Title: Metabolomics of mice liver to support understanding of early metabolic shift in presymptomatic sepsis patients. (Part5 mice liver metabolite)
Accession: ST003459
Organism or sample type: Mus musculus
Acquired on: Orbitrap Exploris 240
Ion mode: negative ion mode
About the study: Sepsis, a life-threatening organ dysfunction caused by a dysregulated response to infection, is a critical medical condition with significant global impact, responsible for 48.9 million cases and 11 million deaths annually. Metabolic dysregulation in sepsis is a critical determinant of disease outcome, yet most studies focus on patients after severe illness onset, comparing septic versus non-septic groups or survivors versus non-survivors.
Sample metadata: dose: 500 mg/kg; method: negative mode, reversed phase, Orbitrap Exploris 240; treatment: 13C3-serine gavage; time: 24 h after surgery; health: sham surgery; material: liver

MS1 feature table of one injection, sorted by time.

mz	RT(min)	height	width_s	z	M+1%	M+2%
790.696	10.84	4.4e4	7	-	-	-
250.884	10.84	4.3e4	26	-	-	-
238.858	10.84	3.7e4	56	-	-	-
159.887	10.85	4.3e4	26	-	-	-
327.831	10.86	5.1e4	12	-	-	-
186.934	10.86	4.6e4	11	-	-	-
793.690	10.86	3.9e4	68	-	-	-
437.814	10.87	3.8e4	16	-	-	-
257.920	10.87	3.8e4	12	-	-	-
611.718	10.87	3.7e4	50	-	-	-
219.951	10.88	1.2e5	15	-	-	-
149.004	10.89	4.0e4	8	-	-	-
266.896	10.90	4.0e4	34	-	-	-
262.858	10.90	3.8e4	11	-	-	-
390.872	10.93	4.1e4	52	-	-	-
216.870	10.93	3.9e4	12	-	-	-
218.952	10.93	3.8e4	3	-	-	-
223.901	10.94	1.4e5	48	-	-	-
458.862	10.94	4.9e4	20	-	-	-
100.953	10.94	4.1e4	81	-	-	-
601.363	10.94	4.1e4	4	-	-	-
147.939	10.94	3.9e4	30	-	-	-
522.777	10.94	3.8e4	3	-	-	-
672.780	10.95	3.7e4	22	-	-	-
102.934	10.96	7.4e4	5	-	-	-
182.902	10.96	4.0e4	82	-	-	-
507.876	10.97	4.0e4	49	-	-	-
418.846	10.97	3.7e4	7	-	-	-
195.855	10.97	3.6e4	6	-	-	-
219.845	10.99	4.4e4	66	-	-	-
274.960	11.00	3.8e4	45	-	-	-
129.976	11.01	1.1e5	198	-	-	-
184.890	11.01	4.0e4	9	-	-	-
669.750	11.01	3.8e4	28	-	-	-
102.934	11.03	7.4e4	4	-	-	-
294.880	11.03	4.5e4	26	-	-	-
158.939	11.03	4.4e4	17	-	-	-
455.787	11.03	3.8e4	54	-	-	-
452.923	11.04	4.5e4	56	-	-	-
319.890	11.04	3.8e4	22	-	-	-
212.921	11.06	6.5e4	12	-	-	-
209.919	11.06	4.2e4	17	-	-	-
278.890	11.06	4.1e4	73	-	-	-
556.720	11.08	4.3e4	50	-	-	-
464.164	11.08	3.6e4	48	-	-	-
250.884	11.09	3.9e4	26	-	-	-
218.952	11.09	3.7e4	11	-	-	-
186.934	11.09	3.6e4	11	-	-	-
126.874	11.10	4.2e4	55	-	-	-
624.755	11.10	4.2e4	17	-	-	-
224.909	11.11	4.1e4	6	-	-	-
101.981	11.11	3.9e4	37	-	-	-
462.877	11.15	7.4e4	4	-	-	-
474.192	11.16	6.0e4	21	-	-	-
320.833	11.16	4.1e4	6	-	-	-
173.876	11.16	3.9e4	15	-	-	-
619.767	11.16	3.9e4	31	-	-	-
526.810	11.18	3.7e4	8	-	-	-
224.909	11.20	4.0e4	26	-	-	-
131.944	11.20	3.8e4	22	-	-	-
199.887	11.20	3.7e4	5	-	-	-
515.824	11.22	1.9e5	3	-	-	-
338.874	11.22	1.7e5	3	-	-	-
200.859	11.22	1.7e5	3	-	-	-
241.914	11.22	1.2e5	4	-	-	-
83.931	11.22	9.1e4	3	-	-	-
527.807	11.22	8.2e4	3	-	-	-
201.867	11.22	5.4e4	5	-	-	-
262.858	11.22	5.0e4	12	-	-	-
550.799	11.22	4.6e4	20	-	-	-
654.720	11.22	4.2e4	6	-	-	-
624.707	11.22	4.1e4	21	-	-	-
418.846	11.22	4.0e4	15	-	-	-
321.872	11.22	3.8e4	7	-	-	-
260.917	11.24	4.9e4	135	-	-	-
184.890	11.24	3.7e4	11	-	-	-
212.921	11.25	5.2e4	40	-	-	-
166.994	11.25	3.7e4	23	-	-	-
171.947	11.27	4.5e4	17	-	-	-
342.825	11.27	4.3e4	13	-	-	-
426.829	11.27	4.0e4	37	-	-	-
165.894	11.27	3.9e4	5	-	-	-
114.949	11.28	4.7e4	33	-	-	-
257.920	11.28	4.5e4	49	-	-	-
219.951	11.29	1.1e5	17	-	-	-
175.962	11.29	6.6e4	27	-	-	-
690.751	11.29	4.9e4	8	-	-	-
576.863	11.29	4.7e4	93	-	-	-
519.778	11.29	4.3e4	18	-	-	-
187.889	11.30	4.5e4	49	-	-	-
256.867	11.30	4.2e4	47	-	-	-
246.908	11.30	3.8e4	15	-	-	-
407.879	11.31	3.9e4	46	-	-	-
518.831	11.31	3.9e4	14	-	-	-
582.881	11.31	3.8e4	7	-	-	-
178.904	11.31	3.7e4	22	-	-	-
544.819	11.32	4.1e4	26	-	-	-
462.878	11.34	6.6e4	12	-	-	-
262.858	11.34	3.7e4	9	-	-	-
89.941	11.35	4.0e4	15	-	-	-
357.922	11.35	3.8e4	30	-	-	-
365.884	11.35	3.7e4	30	-	-	-
219.951	11.37	1.5e5	11	-	-	-
325.907	11.37	3.7e4	61	-	-	-
349.867	11.38	6.4e4	29	-	-	-
189.940	11.38	3.9e4	5	-	-	-
200.859	11.39	1.8e5	3	-	-	-
98.939	11.39	1.4e5	5	-	-	-
142.929	11.39	4.4e4	18	-	-	-
294.880	11.40	4.2e4	77	-	-	-
102.933	11.41	6.4e4	4	-	-	-
318.798	11.41	4.3e4	75	-	-	-
290.890	11.41	4.1e4	6	-	-	-
141.936	11.41	3.8e4	12	-	-	-
259.872	11.43	4.8e4	6	-	-	-
319.890	11.43	4.1e4	6	-	-	-
131.944	11.43	3.8e4	16	-	-	-
403.849	11.44	3.6e4	12	-	-	-
186.114	11.44	3.6e4	7	-	-	-
365.884	11.46	5.1e4	25	-	-	-
227.901	11.46	4.4e4	154	-	-	-
738.767	11.47	5.0e4	30	-	-	-
297.925	11.47	4.5e4	177	-	-	-
340.203	11.47	4.0e4	9	-	-	-
302.874	11.49	4.3e4	177	-	-	-
288.936	11.53	4.3e4	131	-	-	-
178.961	11.55	4.9e4	7	-	-	-
319.890	11.55	4.4e4	7	-	-	-
271.228	11.57	4.7e4	6	-	-	-
263.866	11.58	4.5e4	55	-	-	-
519.778	11.58	3.7e4	16	-	-	-
189.940	11.58	3.7e4	21	-	-	-
241.914	11.61	7.6e4	6	-	-	-
271.874	11.61	4.5e4	40	-	-	-
104.929	11.62	4.7e4	141	-	-	-
384.874	11.62	4.7e4	30	-	-	-
463.890	11.62	4.3e4	37	-	-	-
561.866	11.62	4.2e4	16	-	-	-
248.922	11.62	4.0e4	13	-	-	-
557.871	11.62	3.8e4	10	-	-	-
550.799	11.62	3.8e4	18	-	-	-
657.717	11.62	3.6e4	11	-	-	-
309.857	11.63	4.3e4	15	-	-	-
477.779	11.63	3.7e4	5	-	-	-
535.808	11.64	3.8e4	7	-	-	-
349.903	11.65	4.4e4	118	-	-	-
224.909	11.65	4.0e4	36	-	-	-
250.884	11.65	4.0e4	65	-	-	-
518.831	11.65	3.6e4	5	-	-	-
223.901	11.66	1.6e5	24	-	-	-
219.951	11.67	1.3e5	18	-	-	-
619.767	11.67	5.1e4	50	-	-	-
672.780	11.67	4.4e4	58	-	-	-
172.894	11.67	4.2e4	9	-	-	-
582.881	11.67	4.2e4	28	-	-	-
102.934	11.68	7.8e4	5	-	-	-
209.919	11.69	4.5e4	11	-	-	-
610.810	11.72	5.5e4	31	-	-	-
426.829	11.72	4.2e4	23	-	-	-
149.004	11.72	3.7e4	22	-	-	-
688.753	11.73	5.8e4	20	-	-	-
308.864	11.73	4.5e4	12	-	-	-
182.902	11.73	4.2e4	52	-	-	-
191.932	11.75	4.8e4	38	-	-	-
162.934	11.75	4.2e4	135	-	-	-
680.058	11.76	8.7e4	5	1	59	44
670.029	11.76	6.6e4	5	1	51	63
187.889	11.76	4.3e4	37	-	-	-
541.824	11.76	4.0e4	24	-	-	-
292.883	11.76	3.9e4	11	-	-	-
102.933	11.79	9.2e4	6	-	-	-
464.803	11.79	3.7e4	13	-	-	-
178.904	11.79	3.7e4	16	-	-	-
99.926	11.80	2.4e5	3	-	-	-
200.859	11.80	1.6e5	4	-	-	-
98.939	11.80	1.6e5	6	-	-	-
134.895	11.80	1.5e5	3	-	-	-
145.923	11.80	1.4e5	7	-	-	-
121.905	11.80	9.5e4	4	-	-	-
235.827	11.80	4.8e4	7	-	-	-
246.908	11.80	3.9e4	3	-	-	-
611.717	11.80	3.7e4	21	-	-	-
192.890	11.83	3.8e4	13	-	-	-
312.837	11.83	3.8e4	5	-	-	-
654.806	11.84	4.6e4	205	-	-	-
141.936	11.84	4.0e4	20	-	-	-
372.901	11.84	3.9e4	59	-	-	-
262.858	11.84	3.8e4	24	-	-	-
216.870	11.85	4.0e4	51	-	-	-
147.942	11.85	3.8e4	14	-	-	-
556.720	11.86	4.2e4	18	-	-	-
390.872	11.86	4.0e4	18	-	-	-
147.939	11.86	3.7e4	30	-	-	-
102.933	11.87	7.4e4	10	-	-	-
233.890	11.87	4.6e4	57	-	-	-
154.974	11.87	3.8e4	8	-	-	-
238.858	11.87	3.7e4	24	-	-	-
553.877	11.87	3.6e4	7	-	-	-
288.936	11.88	4.0e4	5	-	-	-
155.897	11.89	3.9e4	42	-	-	-
256.868	11.91	4.2e4	35	-	-	-
200.859	11.94	1.7e5	3	-	-	-
186.904	11.94	1.6e5	6	-	-	-
223.901	11.94	1.4e5	17	-	-	-
212.911	11.94	1.3e5	3	-	-	-
241.914	11.94	1.2e5	3	-	-	-
183.856	11.94	8.4e4	4	-	-	-
235.827	11.94	7.2e4	5	-	-	-
201.867	11.94	7.2e4	3	-	-	-
357.922	11.94	5.2e4	45	-	-	-
561.866	11.94	5.1e4	5	-	-	-
350.858	11.94	4.7e4	6	-	-	-
251.915	11.94	4.5e4	41	-	-	-
131.944	11.94	4.5e4	28	-	-	-
259.872	11.94	4.4e4	10	-	-	-
397.138	11.94	4.3e4	3	-	-	-
174.952	11.94	4.2e4	64	-	-	-
365.884	11.94	4.0e4	43	-	-	-
89.941	11.94	3.9e4	66	-	-	-
385.163	11.94	3.6e4	3	-	-	-
219.951	11.95	1.2e5	20	-	-	-
304.915	11.95	6.9e4	13	-	-	-
171.947	11.95	5.0e4	53	-	-	-
126.874	11.95	4.7e4	36	-	-	-
518.831	11.95	4.7e4	23	-	-	-
507.876	11.95	4.0e4	20	-	-	-
384.874	11.99	4.8e4	20	-	-	-
270.971	11.99	4.2e4	158	-	-	-
246.908	11.99	4.2e4	9	-	-	-
308.864	11.99	4.1e4	20	-	-	-
417.849	11.99	3.9e4	30	-	-	-
367.877	11.99	3.8e4	5	-	-	-
462.878	12.00	6.8e4	11	-	-	-
288.937	12.01	4.1e4	42	-	-	-
248.922	12.01	3.7e4	4	-	-	-
305.870	12.02	4.9e4	162	-	-	-
356.129	12.03	5.4e4	5	-	-	-
184.890	12.03	4.1e4	48	-	-	-
218.952	12.03	3.6e4	11	-	-	-
886.554	12.06	1.1e5	59	-	-	-
398.887	12.06	3.7e4	11	-	-	-
172.894	12.08	4.2e4	9	-	-	-
199.887	12.08	4.0e4	64	-	-	-
624.707	12.09	3.7e4	36	-	-	-
202.929	12.10	4.3e4	19	-	-	-
165.894	12.10	3.9e4	15	-	-	-
259.872	12.10	3.6e4	7	-	-	-
201.867	12.11	4.4e4	15	-	-	-
468.816	12.11	3.9e4	12	-	-	-
181.907	12.11	3.8e4	15	-	-	-
474.781	12.13	3.6e4	56	-	-	-
219.951	12.14	1.1e5	11	-	-	-
102.934	12.14	8.5e4	8	-	-	-
349.866	12.14	6.4e4	11	-	-	-
594.838	12.14	4.0e4	9	-	-	-
218.868	12.14	3.7e4	16	-	-	-
793.690	12.14	3.6e4	20	-	-	-
619.767	12.16	4.2e4	5	-	-	-
159.887	12.17	3.8e4	62	-	-	-
478.777	12.18	5.1e4	111	-	-	-
606.038	12.18	3.7e4	5	-	-	-
367.877	12.19	3.9e4	13	-	-	-
557.814	12.20	4.4e4	19	-	-	-
346.864	12.20	4.2e4	49	-	-	-
522.776	12.22	3.8e4	24	-	-	-
223.901	12.23	1.2e5	7	-	-	-
611.718	12.23	5.1e4	14	-	-	-
519.778	12.23	3.7e4	12	-	-	-
133.907	12.24	1.9e5	284	-	-	-
132.923	12.24	5.1e4	70	-	-	-
121.923	12.24	5.0e4	135	-	-	-
285.853	12.24	4.9e4	77	-	-	-
141.936	12.24	4.4e4	17	-	-	-
114.949	12.24	3.8e4	7	-	-	-
102.934	12.27	8.9e4	9	-	-	-
142.929	12.27	4.5e4	17	-	-	-
228.897	12.27	4.0e4	35	-	-	-
134.895	12.28	9.4e4	9	-	-	-
271.874	12.28	4.8e4	33	-	-	-
284.878	12.28	4.6e4	13	-	-	-
525.772	12.28	3.7e4	10	-	-	-
223.902	12.29	1.5e5	11	-	-	-
219.951	12.29	1.4e5	12	-	-	-
515.823	12.29	1.3e5	3	-	-	-
175.962	12.29	8.0e4	14	-	-	-
350.857	12.29	6.9e4	6	-	-	-
597.790	12.29	6.7e4	7	-	-	-
251.915	12.29	5.3e4	18	-	-	-
244.884	12.29	4.7e4	16	-	-	-
418.845	12.29	4.7e4	5	-	-	-
124.891	12.29	4.6e4	88	-	-	-
342.825	12.29	4.3e4	11	-	-	-
306.925	12.29	4.3e4	7	-	-	-
197.924	12.29	4.3e4	5	-	-	-
509.797	12.29	4.2e4	4	-	-	-
561.866	12.29	4.0e4	14	-	-	-
216.870	12.29	3.8e4	23	-	-	-
262.858	12.29	3.6e4	22	-	-	-
489.826	12.31	4.6e4	65	-	-	-
885.550	12.32	1.8e5	97	-	-	-
212.921	12.32	7.1e4	57	-	-	-
384.874	12.32	3.8e4	11	-	-	-
133.904	12.32	3.8e4	31	-	-	-
181.908	12.32	3.6e4	18	-	-	-
455.787	12.32	3.6e4	12	-	-	-
358.841	12.33	4.4e4	35	-	-	-
451.808	12.35	4.7e4	116	-	-	-
292.883	12.35	4.5e4	3	-	-	-
754.740	12.35	4.2e4	42	-	-	-
610.810	12.38	4.2e4	44	-	-	-
624.707	12.39	4.5e4	19	-	-	-
553.876	12.39	3.9e4	10	-	-	-
102.934	12.40	1.1e5	12	-	-	-
235.934	12.40	3.8e4	4	-	-	-
238.858	12.40	3.7e4	6	-	-	-
672.780	12.40	3.6e4	10	-	-	-
464.164	12.41	9.7e4	7	-	-	-
454.135	12.41	6.1e4	7	-	-	-
456.132	12.41	4.9e4	5	-	-	-
191.932	12.41	4.9e4	20	-	-	-
327.831	12.41	4.3e4	67	-	-	-
464.803	12.41	3.6e4	20	-	-	-
474.193	12.42	8.6e4	7	-	-	-
294.954	12.42	4.7e4	111	-	-	-
466.161	12.42	4.3e4	7	-	-	-
114.949	12.44	3.9e4	7	-	-	-
201.866	12.44	3.7e4	7	-	-	-
223.901	12.45	1.2e5	5	-	-	-
657.717	12.45	4.7e4	68	-	-	-
778.711	12.45	4.4e4	7	-	-	-
154.974	12.45	4.3e4	19	-	-	-
369.878	12.45	3.9e4	4	-	-	-
147.935	12.46	4.6e4	52	-	-	-
330.899	12.46	4.1e4	6	-	-	-
141.936	12.46	3.7e4	23	-	-	-
527.808	12.46	3.7e4	11	-	-	-
218.952	12.46	3.6e4	20	-	-	-
306.924	12.47	3.9e4	7	-	-	-
216.870	12.47	3.8e4	18	-	-	-
426.829	12.47	3.8e4	16	-	-	-
325.907	12.47	3.7e4	9	-	-	-
619.767	12.48	4.7e4	15	-	-	-
219.951	12.51	1.2e5	13	-	-	-
790.696	12.51	3.8e4	8	-	-	-
172.894	12.52	5.4e4	37	-	-	-
519.778	12.53	4.6e4	18	-	-	-
417.849	12.54	3.9e4	41	-	-	-
462.877	12.55	6.6e4	6	-	-	-
624.755	12.55	4.2e4	18	-	-	-
598.855	12.57	3.9e4	18	-	-	-
102.934	12.62	8.6e4	4	-	-	-
256.868	12.62	3.7e4	22	-	-	-
251.915	12.63	4.2e4	14	-	-	-
182.902	12.63	4.1e4	33	-	-	-
186.934	12.63	3.9e4	181	-	-	-
468.816	12.63	3.9e4	11	-	-	-
342.854	12.65	4.2e4	87	-	-	-
318.798	12.65	3.7e4	4	-	-	-
102.934	12.66	6.6e4	5	-	-	-
518.831	12.66	4.2e4	22	-	-	-
550.799	12.66	4.0e4	15	-	-	-
156.895	12.67	4.3e4	87	-	-	-
308.864	12.67	4.3e4	29	-	-	-
624.756	12.67	3.8e4	10	-	-	-
199.887	12.68	4.0e4	31	-	-	-
679.705	12.68	3.6e4	10	-	-	-
271.874	12.69	3.9e4	18	-	-	-
556.720	12.69	3.8e4	37	-	-	-
365.884	12.70	5.4e4	63	-	-	-
324.835	12.70	4.9e4	120	-	-	-
477.778	12.70	3.9e4	14	-	-	-
553.876	12.70	3.8e4	28	-	-	-
133.904	12.70	3.8e4	33	-	-	-
223.901	12.71	1.4e5	47	-	-	-
219.951	12.71	1.3e5	16	-	-	-
178.961	12.71	3.9e4	19	-	-	-
778.711	12.71	3.8e4	14	-	-	-
147.935	12.74	3.9e4	11	-	-	-
266.896	12.76	4.7e4	37	-	-	-
178.904	12.76	3.7e4	5	-	-	-
462.877	12.77	5.7e4	5	-	-	-
263.866	12.77	4.7e4	64	-	-	-
250.884	12.77	4.2e4	45	-	-	-
257.920	12.77	4.1e4	39	-	-	-
672.780	12.77	4.1e4	16	-	-	-
274.960	12.78	4.4e4	45	-	-	-
290.890	12.78	3.6e4	29	-	-	-
355.849	12.79	3.6e4	14	-	-	-
288.936	12.80	3.7e4	22	-	-	-
304.915	12.82	5.1e4	20	-	-	-
619.766	12.82	4.1e4	29	-	-	-
147.939	12.83	4.0e4	79	-	-	-
141.936	12.83	3.7e4	22	-	-	-
184.890	12.84	3.8e4	43	-	-	-
159.887	12.84	3.8e4	13	-	-	-
102.934	12.86	9.0e4	9	-	-	-
233.890	12.87	5.0e4	37	-	-	-
289.895	12.88	4.4e4	143	-	-	-
519.778	12.88	3.9e4	25	-	-	-
218.952	12.88	3.6e4	25	-	-	-
